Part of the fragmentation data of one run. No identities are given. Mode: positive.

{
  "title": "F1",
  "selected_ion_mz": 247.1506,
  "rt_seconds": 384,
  "msms": [[124.059, 999], [148.062, 294], [120.051, 110], [107.030, 98], [165.092, 64], [189.094, 52], [70.030, 52], [98.030, 52], [154.052, 46], [103.024, 42], [125.060, 40]]
}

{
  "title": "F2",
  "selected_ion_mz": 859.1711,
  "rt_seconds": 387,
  "msms": [[859.169, 999], [283.006, 20]]
}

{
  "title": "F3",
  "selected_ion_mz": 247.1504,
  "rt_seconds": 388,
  "msms": [[124.059, 999], [148.061, 262], [120.052, 158], [165.088, 77], [154.048, 63], [125.061, 54], [107.031, 50], [83.025, 40], [153.041, 34], [98.028, 30]]
}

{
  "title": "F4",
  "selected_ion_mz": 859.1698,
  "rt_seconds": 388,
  "msms": [[859.173, 999], [857.536, 18]]
}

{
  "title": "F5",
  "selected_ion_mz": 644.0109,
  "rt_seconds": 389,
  "msms": [[283.248, 999], [284.253, 348], [255.218, 251], [311.281, 226], [256.221, 97], [312.285, 71], [641.591, 60], [184.866, 54]]
}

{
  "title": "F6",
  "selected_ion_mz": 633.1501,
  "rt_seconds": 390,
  "msms": [[633.150, 999], [357.057, 29], [223.045, 18], [356.062, 15], [355.060, 15], [284.996, 13], [301.048, 10], [225.040, 10], [631.481, 10], [358.061, 9], [361.017, 7], [299.052, 7], [286.991, 7], [300.047, 6], [373.092, 6], [359.022, 6], [302.048, 5], [224.045, 5]]
}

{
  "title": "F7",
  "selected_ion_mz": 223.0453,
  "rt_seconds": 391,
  "msms": [[208.992, 999], [190.980, 701], [207.013, 660], [191.981, 97], [209.995, 85], [208.013, 76], [151.000, 71], [169.012, 71], [192.977, 59], [210.990, 59], [196.958, 54], [170.991, 45], [198.970, 43], [189.003, 36], [73.013, 31], [91.025, 30], [194.977, 30], [178.943, 24]]
}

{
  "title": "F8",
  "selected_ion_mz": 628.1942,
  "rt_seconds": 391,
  "msms": [[355.060, 999], [223.045, 528], [299.049, 514], [284.996, 450], [356.061, 407], [225.025, 349], [359.019, 236], [357.058, 193], [371.092, 160], [281.037, 139], [300.049, 135], [266.984, 135], [224.046, 132], [285.996, 130], [360.018, 99], [341.007, 89], [301.047, 84], [167.032, 81]]
}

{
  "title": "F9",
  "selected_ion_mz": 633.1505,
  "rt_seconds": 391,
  "msms": [[633.150, 999], [357.058, 44], [355.060, 21], [356.061, 21], [299.049, 21], [223.046, 19], [301.047, 18], [284.996, 17], [225.028, 15], [286.994, 15], [225.039, 13], [361.016, 13], [300.050, 12], [285.996, 10], [224.047, 10], [358.060, 10], [359.017, 7], [227.024, 7]]
}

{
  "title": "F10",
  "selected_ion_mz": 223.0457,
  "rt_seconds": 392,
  "msms": [[208.993, 999], [190.980, 674], [207.013, 642], [210.991, 94], [169.012, 91], [209.992, 88], [208.014, 74], [191.981, 72], [196.954, 60], [192.978, 47], [151.000, 46], [214.967, 43], [188.999, 39], [132.987, 39], [73.011, 36], [180.956, 30], [194.975, 21], [178.942, 21]]
}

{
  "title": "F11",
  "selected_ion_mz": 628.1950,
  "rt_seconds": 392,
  "msms": [[355.060, 999], [299.049, 559], [223.045, 530], [284.996, 449], [356.061, 402], [225.026, 339], [359.019, 257], [357.059, 209], [266.984, 159], [281.037, 154], [371.092, 143], [300.049, 141], [285.997, 126], [224.046, 118], [360.019, 90], [73.012, 87], [301.047, 77], [167.033, 76]]
}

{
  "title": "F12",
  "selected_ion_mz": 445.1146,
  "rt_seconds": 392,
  "msms": [[359.018, 999], [149.020, 895], [167.032, 841], [225.025, 810], [341.007, 464], [73.012, 451], [360.019, 384], [147.041, 346], [324.976, 292], [342.990, 289], [361.017, 229], [207.013, 224], [226.026, 221], [168.034, 151], [227.020, 147], [342.007, 137], [299.048, 135], [91.025, 132]]
}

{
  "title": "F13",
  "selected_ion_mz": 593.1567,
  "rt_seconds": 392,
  "msms": [[355.060, 999], [284.996, 902], [299.049, 576], [239.079, 474], [356.061, 327], [266.984, 298], [285.997, 275], [167.033, 256], [221.066, 243], [73.012, 237], [149.021, 227], [357.058, 215], [418.988, 193], [300.049, 185], [281.037, 182], [400.978, 156], [286.993, 142], [344.966, 127]]
}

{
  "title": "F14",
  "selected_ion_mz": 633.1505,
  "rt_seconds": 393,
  "msms": [[633.150, 999], [357.058, 59], [223.045, 30], [355.060, 29], [356.062, 28], [299.049, 26], [301.048, 25], [225.028, 23], [284.996, 20], [286.994, 20], [361.017, 15], [300.049, 14], [358.059, 14], [285.996, 14], [227.023, 14], [224.047, 13], [73.012, 9], [359.019, 9]]
}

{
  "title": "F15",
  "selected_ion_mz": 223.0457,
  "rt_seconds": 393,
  "msms": [[208.992, 999], [207.013, 698], [190.980, 664], [209.993, 96], [169.011, 80], [210.990, 80], [192.978, 74], [191.981, 68], [208.014, 61], [150.999, 50], [196.956, 46], [73.012, 36], [132.987, 36], [214.966, 34], [189.002, 33], [194.975, 31], [180.959, 22], [178.944, 20]]
}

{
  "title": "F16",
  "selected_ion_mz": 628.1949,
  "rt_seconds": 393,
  "msms": [[355.060, 999], [223.046, 511], [299.049, 485], [284.996, 454], [356.061, 401], [225.025, 309], [359.019, 255], [357.059, 224], [281.037, 171], [371.092, 165], [300.050, 159], [266.984, 157], [224.046, 124], [285.997, 116], [360.019, 99], [341.007, 97], [73.012, 85], [429.082, 83]]
}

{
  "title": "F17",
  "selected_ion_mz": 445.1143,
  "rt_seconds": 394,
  "msms": [[359.019, 999], [149.020, 817], [167.032, 801], [225.025, 759], [341.007, 463], [360.019, 391], [342.988, 388], [73.012, 362], [147.040, 343], [324.976, 260], [361.017, 219], [226.026, 161], [342.007, 153], [207.013, 147], [299.050, 134], [343.990, 122], [168.033, 120], [91.025, 109]]
}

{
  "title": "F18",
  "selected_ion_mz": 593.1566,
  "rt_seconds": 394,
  "msms": [[355.060, 999], [284.996, 988], [299.049, 603], [239.078, 522], [356.061, 385], [266.984, 337], [149.020, 304], [285.997, 273], [167.032, 261], [221.066, 231], [73.012, 223], [418.989, 216], [357.058, 211], [281.038, 200], [300.049, 179], [286.995, 175], [400.978, 139], [344.966, 132]]
}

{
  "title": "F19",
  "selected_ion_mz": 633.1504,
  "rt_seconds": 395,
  "msms": [[633.150, 999], [357.058, 60], [223.045, 33], [355.059, 32], [356.061, 31], [301.047, 29], [286.994, 28], [299.049, 27], [284.996, 25], [225.031, 20], [285.996, 18], [300.049, 18], [358.058, 17], [361.017, 16], [224.046, 16], [227.023, 13], [73.012, 13], [226.026, 11]]
}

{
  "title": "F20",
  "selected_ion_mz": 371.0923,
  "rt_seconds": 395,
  "msms": [[284.996, 999], [266.984, 510], [299.049, 473], [268.965, 361], [73.012, 264], [285.997, 225], [281.037, 153], [283.017, 150], [286.994, 141], [267.984, 116], [300.049, 110], [149.020, 109], [167.033, 108], [303.008, 102], [269.964, 94], [91.025, 91], [301.046, 61], [225.025, 58]]
}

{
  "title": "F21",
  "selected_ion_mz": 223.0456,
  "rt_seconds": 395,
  "msms": [[208.992, 999], [190.980, 699], [207.013, 696], [209.993, 107], [169.012, 99], [191.981, 86], [210.991, 85], [208.013, 75], [150.999, 69], [192.978, 68], [196.955, 66], [73.012, 48], [194.975, 34], [214.968, 34], [189.000, 31], [132.987, 30], [162.946, 25], [198.969, 23]]
}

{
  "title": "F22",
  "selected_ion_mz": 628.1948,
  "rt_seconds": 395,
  "msms": [[355.060, 999], [223.045, 547], [299.049, 532], [284.996, 475], [356.061, 400], [225.026, 318], [359.019, 265], [357.059, 219], [281.037, 175], [300.050, 167], [371.092, 165], [266.984, 156], [285.997, 132], [224.046, 125], [360.019, 96], [73.012, 94], [341.008, 89], [301.047, 81]]
}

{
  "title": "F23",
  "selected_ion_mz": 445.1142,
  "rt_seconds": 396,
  "msms": [[359.019, 999], [225.025, 886], [149.020, 802], [167.032, 760], [341.007, 468], [73.012, 404], [147.040, 401], [360.020, 345], [342.989, 294], [324.975, 264], [361.017, 235], [207.013, 205], [226.025, 197], [342.007, 180], [299.048, 167], [168.033, 140], [343.989, 130], [91.025, 128]]
}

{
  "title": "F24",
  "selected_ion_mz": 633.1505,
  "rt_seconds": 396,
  "msms": [[633.150, 999], [357.058, 60], [223.046, 32], [355.060, 32], [356.062, 30], [301.047, 29], [286.994, 27], [284.996, 27], [299.050, 27], [225.027, 21], [300.050, 21], [225.040, 20], [358.060, 17], [285.997, 16], [361.018, 16], [227.022, 15], [224.047, 14], [73.012, 12]]
}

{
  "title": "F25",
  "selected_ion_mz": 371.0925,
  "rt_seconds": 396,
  "msms": [[284.996, 999], [266.984, 485], [299.049, 430], [268.964, 391], [73.012, 288], [285.996, 204], [283.018, 178], [281.037, 160], [286.994, 149], [267.985, 133], [167.033, 126], [303.008, 118], [300.049, 104], [269.965, 97], [149.020, 93], [91.026, 81], [225.024, 80], [301.048, 79]]
}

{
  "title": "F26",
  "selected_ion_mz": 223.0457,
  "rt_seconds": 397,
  "msms": [[208.993, 999], [190.980, 647], [207.013, 609], [210.988, 102], [209.993, 95], [169.012, 93], [151.000, 84], [191.980, 73], [208.013, 52], [73.012, 51], [132.987, 44], [192.976, 42], [189.001, 36], [196.955, 36], [194.976, 29], [214.967, 27], [198.934, 26], [136.982, 24]]
}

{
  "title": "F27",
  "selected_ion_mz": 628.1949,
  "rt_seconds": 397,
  "msms": [[355.060, 999], [299.049, 556], [223.045, 518], [284.996, 502], [356.061, 394], [225.026, 362], [359.019, 275], [357.058, 206], [281.037, 190], [300.049, 182], [266.985, 158], [371.091, 140], [285.996, 124], [224.047, 115], [301.047, 103], [360.020, 101], [73.012, 95], [167.032, 91]]
}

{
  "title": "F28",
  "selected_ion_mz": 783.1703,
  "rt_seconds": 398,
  "msms": [[783.169, 999], [781.192, 23], [355.063, 21], [357.059, 16], [299.048, 15], [285.000, 11], [224.043, 10], [633.145, 9], [432.086, 9], [635.149, 8], [359.022, 8], [634.147, 8], [523.472, 8], [356.059, 8], [225.039, 7], [122.069, 7]]
}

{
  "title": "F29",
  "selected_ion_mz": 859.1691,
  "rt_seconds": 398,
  "msms": [[859.167, 999], [857.191, 24], [633.159, 18], [855.570, 14], [418.982, 13], [634.141, 13]]
}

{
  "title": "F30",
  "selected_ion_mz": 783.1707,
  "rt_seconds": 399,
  "msms": [[783.171, 999], [357.061, 12], [356.060, 11], [224.045, 10], [355.061, 10], [299.049, 8], [359.024, 8], [781.193, 7], [225.028, 7], [300.046, 6], [361.018, 6], [429.084, 6], [223.046, 5], [781.520, 5], [283.039, 5]]
}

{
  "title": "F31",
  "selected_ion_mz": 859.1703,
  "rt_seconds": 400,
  "msms": [[859.170, 999], [857.481, 18], [417.030, 15], [184.863, 13], [101.041, 13], [675.098, 13], [856.614, 12], [857.181, 12]]
}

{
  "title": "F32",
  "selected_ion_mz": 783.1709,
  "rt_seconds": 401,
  "msms": [[783.171, 999], [781.206, 18], [223.044, 11], [357.059, 9], [430.081, 7], [360.018, 7], [356.065, 7], [224.047, 5], [225.028, 5]]
}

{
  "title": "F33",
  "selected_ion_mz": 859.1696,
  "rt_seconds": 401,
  "msms": [[859.169, 999], [857.185, 26], [359.020, 19], [285.022, 15], [357.039, 12], [360.016, 12], [299.047, 11], [356.053, 10], [181.064, 10]]
}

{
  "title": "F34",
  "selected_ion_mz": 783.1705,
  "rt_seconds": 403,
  "msms": [[783.171, 999], [781.201, 23], [355.062, 13], [356.058, 8], [357.065, 7], [223.043, 7], [765.157, 6], [225.045, 6], [184.866, 5], [766.159, 5]]
}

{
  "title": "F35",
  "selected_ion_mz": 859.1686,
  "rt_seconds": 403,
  "msms": [[859.172, 999], [857.187, 60], [359.024, 15], [226.935, 14], [373.091, 12]]
}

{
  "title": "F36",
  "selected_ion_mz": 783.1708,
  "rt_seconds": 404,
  "msms": [[783.170, 999], [781.199, 48], [355.057, 13], [781.548, 10], [766.156, 10], [393.288, 9], [781.447, 8], [780.514, 8], [184.866, 7], [200.930, 7], [356.062, 7], [429.082, 7], [359.016, 7], [360.017, 7], [394.285, 7], [223.044, 7], [769.553, 6], [299.056, 6]]
}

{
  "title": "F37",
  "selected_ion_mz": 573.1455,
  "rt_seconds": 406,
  "msms": [[573.144, 999], [237.064, 47], [357.061, 46], [301.047, 38], [571.467, 32], [286.993, 27], [571.410, 26], [238.062, 24], [239.057, 21], [355.059, 19], [227.022, 17], [281.046, 16], [123.012, 14], [361.010, 14], [570.301, 13], [226.027, 13], [299.049, 13], [225.040, 13]]
}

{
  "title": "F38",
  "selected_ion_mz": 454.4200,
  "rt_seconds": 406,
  "msms": [[270.301, 999], [166.099, 550], [138.102, 522], [184.112, 486], [408.410, 261], [271.303, 242], [268.285, 193], [436.402, 91], [121.074, 90], [184.870, 77], [409.417, 70], [139.103, 60], [185.114, 45], [272.307, 42], [85.067, 41], [269.288, 40], [437.410, 39], [139.085, 35]]
}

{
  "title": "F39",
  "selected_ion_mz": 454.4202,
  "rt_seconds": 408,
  "msms": [[270.301, 999], [138.102, 699], [166.098, 456], [184.112, 448], [271.303, 269], [408.413, 266], [268.286, 208], [436.406, 128], [121.072, 120], [139.107, 88], [409.421, 71], [93.037, 69], [85.068, 63], [167.102, 59], [437.417, 58], [200.181, 51], [269.291, 51], [184.867, 46]]
}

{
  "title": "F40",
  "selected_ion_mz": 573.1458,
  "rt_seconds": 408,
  "msms": [[573.144, 999], [571.412, 185], [571.465, 108], [227.021, 75], [239.059, 65], [181.061, 60], [286.998, 58], [571.258, 55], [225.036, 55]]
}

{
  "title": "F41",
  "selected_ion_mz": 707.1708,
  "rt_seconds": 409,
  "msms": [[707.170, 999], [355.058, 21], [357.059, 19], [301.046, 12], [223.048, 11], [356.060, 10], [361.016, 10], [299.047, 9], [284.996, 8], [360.018, 7], [373.089, 7], [225.046, 6], [359.018, 6], [431.082, 5], [300.051, 5]]
}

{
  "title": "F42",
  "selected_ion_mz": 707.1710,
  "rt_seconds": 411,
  "msms": [[707.170, 999], [357.058, 29], [355.061, 22], [299.048, 18], [356.060, 17], [223.046, 15], [361.017, 15], [301.047, 13], [284.997, 11], [359.019, 10], [225.028, 10], [300.049, 9], [358.059, 8], [431.082, 8], [285.996, 7], [360.019, 7], [373.090, 7], [224.046, 6]]
}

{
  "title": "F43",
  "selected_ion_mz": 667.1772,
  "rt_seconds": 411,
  "msms": [[359.019, 999], [360.019, 350], [341.008, 298], [225.024, 295], [239.078, 268], [355.060, 256], [167.032, 217], [284.996, 217], [149.020, 209], [361.017, 191], [429.081, 179], [299.049, 161], [221.066, 125], [73.012, 113], [147.041, 110], [342.009, 104], [356.061, 103], [430.083, 98]]
}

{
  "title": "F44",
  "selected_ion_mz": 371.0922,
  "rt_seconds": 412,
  "msms": [[284.996, 999], [266.986, 418], [73.012, 294], [268.964, 281], [285.995, 260], [299.048, 243], [368.419, 204], [286.995, 129], [284.015, 107], [281.038, 105], [369.418, 100], [267.985, 99], [283.018, 92], [169.011, 78], [250.954, 78], [167.031, 72], [151.000, 71], [91.024, 62]]
}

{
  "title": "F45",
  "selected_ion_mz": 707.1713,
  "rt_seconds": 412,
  "msms": [[707.171, 999], [357.058, 33], [355.061, 30], [356.062, 22], [223.046, 18], [299.049, 17], [301.048, 15], [361.018, 14], [284.996, 13], [300.050, 12], [359.019, 12], [286.994, 10], [358.059, 10], [360.019, 10], [225.029, 10], [285.997, 8], [431.081, 7], [224.046, 7]]
}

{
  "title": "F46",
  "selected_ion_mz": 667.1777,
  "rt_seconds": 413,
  "msms": [[359.019, 999], [360.019, 351], [341.008, 332], [225.025, 312], [355.061, 286], [239.078, 269], [149.021, 232], [361.017, 221], [284.996, 212], [299.049, 203], [429.082, 194], [167.033, 193], [342.008, 120], [221.066, 116], [73.012, 108], [147.041, 95], [356.061, 92], [430.083, 91]]
}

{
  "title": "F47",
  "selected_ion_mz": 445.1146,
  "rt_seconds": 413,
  "msms": [[359.018, 999], [225.025, 752], [149.020, 638], [167.032, 584], [341.007, 378], [360.019, 296], [73.011, 247], [342.991, 236], [361.018, 232], [147.041, 230], [324.975, 208], [207.013, 155], [226.024, 150], [342.007, 147], [325.978, 100], [91.026, 95], [299.049, 93], [150.020, 80]]
}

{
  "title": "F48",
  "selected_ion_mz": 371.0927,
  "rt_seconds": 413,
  "msms": [[284.995, 999], [266.984, 521], [299.048, 432], [268.965, 339], [285.995, 272], [281.039, 231], [286.996, 180], [73.011, 164], [283.017, 161], [267.985, 140], [368.415, 132], [167.032, 127], [269.964, 127], [149.020, 114], [303.009, 101], [91.025, 99], [169.013, 95], [301.047, 93]]
}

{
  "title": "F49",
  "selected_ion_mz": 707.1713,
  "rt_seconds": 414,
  "msms": [[707.171, 999], [357.059, 53], [356.061, 37], [355.060, 36], [223.046, 29], [299.050, 29], [301.046, 23], [361.017, 22], [284.997, 21], [359.019, 18], [300.050, 17], [286.994, 16], [225.028, 15], [360.019, 15], [358.059, 13], [281.038, 12], [285.997, 11], [431.081, 11]]
}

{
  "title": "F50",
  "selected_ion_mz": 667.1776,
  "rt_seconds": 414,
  "msms": [[359.019, 999], [360.019, 347], [341.007, 334], [225.025, 291], [239.078, 257], [355.060, 257], [149.020, 218], [284.996, 214], [167.032, 212], [361.018, 187], [429.082, 179], [299.049, 176], [73.012, 127], [342.008, 120], [221.066, 113], [147.041, 100], [356.061, 97], [430.083, 82]]
}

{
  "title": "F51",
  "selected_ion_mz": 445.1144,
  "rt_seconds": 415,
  "msms": [[359.019, 999], [225.025, 836], [167.032, 715], [149.020, 701], [73.012, 522], [341.008, 447], [342.989, 369], [360.018, 351], [147.041, 315], [324.975, 290], [361.017, 225], [207.014, 193], [226.025, 185], [91.025, 154], [299.050, 130], [342.008, 126], [343.992, 120], [227.021, 110]]
}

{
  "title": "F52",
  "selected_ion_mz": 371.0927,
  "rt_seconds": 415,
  "msms": [[284.996, 999], [299.048, 606], [266.983, 574], [268.964, 396], [285.996, 328], [73.012, 328], [281.037, 297], [267.984, 184], [167.032, 167], [149.020, 160], [283.017, 156], [300.048, 144], [286.994, 128], [368.415, 121], [250.953, 107], [355.059, 100], [303.009, 91], [91.027, 87]]
}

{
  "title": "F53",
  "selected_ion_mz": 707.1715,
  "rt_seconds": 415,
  "msms": [[707.172, 999], [357.059, 46], [355.061, 34], [356.062, 29], [299.050, 25], [223.046, 24], [361.018, 20], [301.048, 19], [284.996, 18], [359.019, 18], [300.050, 16], [225.029, 13], [360.020, 12], [286.995, 12], [358.059, 11], [431.081, 10], [285.997, 10], [224.046, 10]]
}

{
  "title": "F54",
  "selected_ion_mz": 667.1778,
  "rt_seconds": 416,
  "msms": [[359.019, 999], [341.007, 339], [360.019, 339], [225.025, 297], [239.078, 277], [355.060, 248], [149.020, 246], [284.996, 214], [361.017, 204], [167.032, 185], [299.049, 183], [429.082, 171], [221.066, 143], [73.012, 130], [342.008, 129], [147.040, 94], [356.061, 89], [430.083, 85]]
}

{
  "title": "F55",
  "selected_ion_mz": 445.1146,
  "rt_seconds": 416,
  "msms": [[359.018, 999], [149.020, 773], [225.025, 765], [167.033, 629], [341.007, 439], [360.019, 348], [147.040, 308], [73.012, 306], [342.989, 291], [324.975, 237], [207.014, 203], [226.026, 151], [361.017, 138], [342.008, 133], [91.026, 121], [168.034, 112], [284.996, 97], [299.052, 96]]
}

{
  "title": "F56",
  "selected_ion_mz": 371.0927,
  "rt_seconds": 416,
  "msms": [[284.996, 999], [268.964, 444], [266.984, 428], [299.049, 367], [73.012, 288], [368.418, 216], [281.039, 208], [285.997, 188], [286.994, 150], [267.985, 149], [149.021, 128], [167.031, 124], [300.049, 123], [270.964, 120], [169.011, 106], [283.020, 102], [303.009, 96], [301.046, 83]]
}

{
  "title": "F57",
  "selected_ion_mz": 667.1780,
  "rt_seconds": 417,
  "msms": [[359.019, 999], [225.025, 358], [341.007, 344], [360.020, 340], [167.033, 283], [239.077, 273], [355.060, 240], [284.996, 239], [149.020, 224], [299.049, 221], [361.017, 188], [429.081, 183], [73.012, 140], [221.066, 132], [311.284, 100], [147.041, 91], [226.026, 90], [342.996, 88]]
}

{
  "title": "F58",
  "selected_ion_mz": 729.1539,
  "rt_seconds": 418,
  "msms": [[685.438, 999], [686.441, 644], [467.099, 250], [541.119, 174], [285.023, 147], [468.098, 126], [687.439, 115], [542.120, 93], [543.115, 74], [469.095, 61], [359.019, 43], [299.047, 42], [418.984, 37], [194.984, 33], [211.003, 33], [726.138, 30], [727.471, 28], [544.113, 27]]
}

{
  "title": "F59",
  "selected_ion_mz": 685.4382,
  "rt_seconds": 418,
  "msms": [[685.437, 999], [355.060, 140], [359.020, 112], [223.045, 77], [284.996, 76], [360.020, 65], [299.049, 54], [356.063, 45], [429.083, 42], [357.057, 38], [225.025, 33], [167.032, 30], [341.007, 30], [300.052, 26], [430.083, 24], [371.090, 23], [149.019, 23], [285.996, 23]]
}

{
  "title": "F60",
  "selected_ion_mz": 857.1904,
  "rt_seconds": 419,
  "msms": [[857.190, 999], [355.062, 15], [707.172, 12], [356.061, 11], [299.045, 11], [357.062, 9], [224.043, 9], [223.042, 9], [431.080, 7], [225.042, 7], [855.215, 7]]
}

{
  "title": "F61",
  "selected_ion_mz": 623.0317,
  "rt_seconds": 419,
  "msms": [[540.003, 999], [623.031, 778], [477.983, 370], [558.013, 317], [393.963, 262], [475.990, 241], [455.982, 222], [415.962, 134], [331.943, 117], [413.970, 113], [541.006, 80], [351.951, 79], [311.937, 56], [457.978, 53], [274.918, 53], [395.960, 50], [269.923, 49], [289.931, 47]]
}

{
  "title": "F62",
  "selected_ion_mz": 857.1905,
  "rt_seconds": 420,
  "msms": [[857.190, 999], [355.060, 16], [356.058, 15], [855.213, 14], [357.056, 14], [299.052, 10], [223.049, 9], [301.048, 8], [225.023, 8], [431.083, 7], [359.017, 6], [360.019, 6], [284.996, 6], [853.476, 6], [429.079, 6], [854.472, 5], [224.046, 5], [430.081, 5]]
}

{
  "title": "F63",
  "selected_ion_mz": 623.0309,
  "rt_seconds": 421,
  "msms": [[540.003, 999], [623.032, 892], [477.984, 392], [558.014, 343], [393.964, 254], [475.989, 213], [455.981, 202], [413.969, 183], [415.964, 149], [331.943, 124], [351.949, 91], [541.006, 84], [457.979, 69], [290.914, 66], [373.955, 60], [287.931, 58], [289.929, 58], [311.938, 47]]
}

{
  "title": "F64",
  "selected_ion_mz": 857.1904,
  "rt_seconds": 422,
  "msms": [[857.190, 999], [355.057, 26], [855.214, 21], [357.059, 17], [356.061, 16], [430.086, 9], [299.048, 8], [359.015, 7], [841.195, 7], [223.046, 7], [429.083, 6], [301.046, 6], [300.048, 6], [371.091, 5], [853.469, 5]]
}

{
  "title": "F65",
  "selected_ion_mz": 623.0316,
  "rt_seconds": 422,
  "msms": [[540.004, 999], [623.031, 908], [477.985, 398], [558.013, 364], [475.988, 253], [393.962, 231], [455.981, 223], [413.969, 142], [415.966, 136], [331.943, 136], [541.005, 123], [351.950, 86], [457.978, 80], [289.931, 62], [291.925, 51], [125.963, 50], [290.915, 50], [373.957, 49]]
}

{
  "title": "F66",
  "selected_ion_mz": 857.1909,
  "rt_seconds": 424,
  "msms": [[857.190, 999], [855.227, 35], [355.059, 14], [429.082, 10], [853.477, 9], [361.020, 8], [357.054, 8], [225.024, 7], [431.094, 7], [223.044, 7], [299.056, 7], [854.462, 6], [356.071, 6]]
}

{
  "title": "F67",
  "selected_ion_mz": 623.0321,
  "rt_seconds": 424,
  "msms": [[540.003, 999], [623.031, 821], [477.984, 356], [558.014, 339], [475.990, 213], [393.962, 198], [455.982, 184], [413.970, 154], [331.944, 136], [541.007, 123], [415.968, 120], [351.949, 106], [269.922, 90], [457.978, 64], [287.933, 62], [289.929, 60], [353.948, 57], [373.955, 56]]
}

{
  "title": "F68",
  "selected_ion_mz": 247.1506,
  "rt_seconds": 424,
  "msms": [[124.060, 999], [148.062, 149], [165.090, 111], [125.061, 73], [107.031, 61], [120.051, 47], [189.093, 39], [83.028, 36], [149.067, 27], [172.089, 22]]
}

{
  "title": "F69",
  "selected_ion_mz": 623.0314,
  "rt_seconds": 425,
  "msms": [[540.004, 999], [623.032, 949], [477.985, 416], [558.016, 349], [455.981, 245], [475.990, 244], [393.962, 219], [413.969, 157], [415.966, 142], [331.942, 139], [351.951, 100], [541.004, 90], [289.930, 90], [457.978, 68], [395.957, 55], [352.935, 54], [353.950, 50], [329.947, 49]]
}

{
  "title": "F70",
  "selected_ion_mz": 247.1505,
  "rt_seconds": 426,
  "msms": [[124.059, 999], [148.063, 158], [165.091, 125], [107.031, 87], [125.062, 81], [80.913, 22], [189.092, 22]]
}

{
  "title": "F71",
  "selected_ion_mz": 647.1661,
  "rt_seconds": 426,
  "msms": [[647.166, 999], [237.063, 93], [357.057, 76], [239.062, 58], [355.057, 51], [301.046, 45], [284.995, 36], [285.993, 34], [238.064, 29], [286.992, 29], [356.059, 29], [299.050, 28], [358.057, 28], [645.494, 24], [300.052, 22], [225.031, 21], [645.552, 17], [227.021, 17]]
}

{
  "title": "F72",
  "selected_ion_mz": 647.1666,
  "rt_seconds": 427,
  "msms": [[647.166, 999], [237.063, 89], [357.058, 72], [238.063, 47], [355.061, 41], [223.046, 37], [239.061, 36], [301.048, 34], [286.992, 33], [300.051, 30], [299.048, 29], [356.061, 29], [358.062, 27], [284.995, 24], [645.511, 24], [225.025, 21], [373.091, 19], [224.046, 18]]
}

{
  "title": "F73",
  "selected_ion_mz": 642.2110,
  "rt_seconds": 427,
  "msms": [[355.060, 999], [237.062, 849], [299.049, 567], [356.061, 496], [284.996, 444], [283.250, 326], [238.063, 260], [357.057, 243], [223.046, 241], [359.019, 236], [225.026, 184], [281.038, 150], [239.062, 149], [266.983, 124], [371.091, 123], [311.282, 123], [300.051, 115], [285.999, 112]]
}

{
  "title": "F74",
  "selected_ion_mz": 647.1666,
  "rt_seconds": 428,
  "msms": [[647.166, 999], [357.060, 112], [237.062, 88], [355.061, 68], [239.061, 67], [284.999, 59], [356.060, 58], [301.049, 55], [299.050, 48], [300.048, 45], [238.062, 44], [225.025, 38], [223.045, 33], [268.984, 31], [286.996, 28], [360.019, 27], [359.020, 27], [149.020, 26]]
}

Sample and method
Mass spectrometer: impact HD
Sample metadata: run type: pooled QC
Dataset: Human Skin Microbiome Isolates
Keywords: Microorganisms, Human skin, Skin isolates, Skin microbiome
